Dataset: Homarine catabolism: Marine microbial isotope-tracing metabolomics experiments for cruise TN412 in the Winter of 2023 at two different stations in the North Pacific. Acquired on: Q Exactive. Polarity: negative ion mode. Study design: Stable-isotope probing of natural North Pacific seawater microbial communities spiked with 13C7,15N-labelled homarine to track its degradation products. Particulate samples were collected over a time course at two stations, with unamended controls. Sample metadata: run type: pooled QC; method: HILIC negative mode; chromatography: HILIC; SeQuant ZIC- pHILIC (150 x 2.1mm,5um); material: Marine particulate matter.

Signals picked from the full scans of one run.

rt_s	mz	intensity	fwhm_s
272	180.077	7.1e4	23
272	218.068	7.0e4	24
272	177.041	6.9e4	36
272	119.043	6.7e4	44
272	215.068	6.7e4	30
272	107.060	6.6e4	59
272	97.051	6.2e4	10
272	214.109	5.9e4	41
272	185.046	5.6e4	8
272	174.041	5.3e4	6
272	85.003	4.9e4	18
272	192.052	4.8e4	13
273	100.003	4.7e4	5
273	151.070	7.1e4	66
274	96.987	7.1e4	27
274	182.047	6.7e4	40
274	211.912	6.7e4	6
274	105.982	6.2e4	11
275	215.094	7.5e4	16
275	212.236	5.5e4	7
275	206.950	5.1e4	16
276	239.140	5.2e4	30
278	76.969	3.6e5	85
278	122.024	1.5e5	40
278	180.957	5.2e4	26
278	232.084	5.0e4	12
279	103.039	1.5e5	36
280	215.009	6.6e4	69
280	123.038	5.0e4	6
281	293.176	5.3e4	10
281	170.996	5.1e4	27
282	61.027	6.4e4	5
283	155.001	1.3e5	16
283	103.029	9.2e4	31
283	207.088	7.0e4	27
283	116.034	6.7e4	17
283	137.054	5.8e4	27
283	144.019	4.8e4	13
284	129.055	5.3e4	27
284	241.084	9.1e4	59
